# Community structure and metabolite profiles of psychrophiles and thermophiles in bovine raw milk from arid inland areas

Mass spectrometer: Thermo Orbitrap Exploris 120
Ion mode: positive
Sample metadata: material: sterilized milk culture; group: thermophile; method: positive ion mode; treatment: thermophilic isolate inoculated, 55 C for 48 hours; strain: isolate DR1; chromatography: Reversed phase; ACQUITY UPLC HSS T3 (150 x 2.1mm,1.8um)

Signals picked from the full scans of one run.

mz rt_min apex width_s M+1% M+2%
244.2158 4.26 1.4e5 3 - -
689.2093 4.26 6.2e4 2 34 -
533.3419 4.26 1.1e5 2 48 -
555.3550 4.28 9.2e4 3 55 -
258.1131 4.28 2.0e5 2 16 -
262.1808 4.30 1.1e5 3 - -
577.3683 4.30 9.0e4 3 54 -
140.0821 4.30 5.4e4 2 - -
599.3814 4.31 8.3e4 2 53 -
109.1014 4.32 3.1e5 3 8 -
127.0393 4.32 1.5e5 62 9 -
174.1856 4.32 1.4e5 2 10 -
621.3944 4.32 8.4e4 2 59 -
643.4077 4.34 5.4e4 2 65 -
262.2382 4.36 3.6e5 2 17 -
228.2327 4.36 1.6e5 2 13 -
455.1898 4.36 1.3e5 2 - -
217.1076 4.36 4.7e5 3 10 -
130.1229 4.37 1.4e5 3 - -
312.1062 4.37 5.9e5 3 13 -
290.1242 4.37 5.2e5 2 15 -
182.0452 4.37 3.0e5 2 10 -
188.0702 4.37 2.2e5 2 - -
190.0672 4.37 7.3e4 2 - -
168.0295 4.37 6.5e4 2 - -
284.0589 4.39 7.3e4 3 - -
306.2647 4.39 9.3e4 2 - -
302.0207 4.39 5.5e4 3 - -
315.6156 4.40 5.9e4 3 - -
302.2122 4.40 1.5e5 2 20 -
251.1860 4.40 1.5e5 4 16 -
273.1681 4.41 9.5e4 5 - -
902.0480 4.43 5.6e4 2 - -
367.2101 4.44 7.8e4 3 20 -
172.0285 4.44 7.2e4 2 - -
160.5204 4.44 5.9e4 2 - -
164.0423 4.44 5.9e4 3 - -
393.2761 4.44 1.6e5 3 25 -
309.2068 4.44 1.5e5 5 16 -
165.0424 4.44 1.3e5 2 - -
151.5151 4.44 6.0e4 2 - -
291.1961 4.45 6.7e4 6 - -
219.1385 4.45 1.5e5 5 19 -
163.1332 4.46 6.1e4 8 - -
102.0340 4.46 2.4e5 13 - -
185.1151 4.46 1.5e5 7 - -
146.0604 4.46 7.3e4 3 - -
394.0953 4.47 7.0e4 2 - -
261.1334 4.48 6.6e4 3 - -
283.1158 4.48 1.4e5 3 14 -
395.2915 4.48 1.1e5 3 25 -
198.1494 4.48 1.0e5 3 - -
285.5543 4.49 6.9e4 5 67 -
344.1325 4.49 6.4e4 3 - -
219.1022 4.51 6.5e4 2 - -
902.1593 4.51 6.4e4 4 - -
177.1278 4.52 6.7e4 2 - -
901.7121 4.52 9.0e4 4 - -
901.9352 4.53 6.7e4 9 - -
243.1573 4.54 1.4e5 5 13 -
221.1754 4.54 6.1e4 4 - -
359.1400 4.55 8.4e4 2 25 -
265.1892 4.55 5.7e4 2 - -
243.2072 4.55 5.5e4 3 - -
447.3328 4.55 1.3e5 3 54 -
331.2101 4.56 1.2e5 4 19 -
124.0872 4.56 5.5e5 17 - -
309.2280 4.56 1.5e5 4 16 -
901.8242 4.56 8.4e4 12 - -
902.0464 4.56 7.0e4 4 - -
198.1970 4.57 8.1e4 2 - -
540.0300 4.57 6.0e4 19 - -
507.1508 4.58 6.6e4 3 28 -
124.0872 4.58 5.9e5 1 - -
562.3728 4.58 7.1e4 4 46 -
324.6216 4.60 7.5e4 19 - -
183.0785 4.60 4.0e5 3 6 -
381.3122 4.60 1.3e5 2 25 -
205.0605 4.60 5.9e4 2 - -
207.1246 4.61 5.6e5 5 10 -
155.0471 4.61 7.5e4 2 - -
182.1543 4.62 7.5e4 4 - -
412.3220 4.63 8.9e4 2 32 -
265.1916 4.63 7.2e4 2 - -
393.2761 4.64 6.3e4 3 - -
233.0790 4.65 7.1e4 2 - -
304.1399 4.66 5.3e5 2 15 -
326.1219 4.66 5.0e5 2 16 -
243.1573 4.66 3.1e5 2 12 -
196.0609 4.67 3.1e5 2 10 -
219.1748 4.67 2.6e5 2 18 17
285.1679 4.67 7.2e4 4 - -
263.1863 4.67 7.2e4 3 28 -
540.3647 4.67 5.8e4 17 - -
238.1209 4.68 6.6e4 2 - -
290.2696 4.68 5.9e4 2 - -
377.2808 4.69 1.5e5 2 26 -
236.2302 4.70 9.4e4 2 31 -
383.1459 4.70 6.4e4 2 - -
423.1387 4.71 7.3e4 3 - -
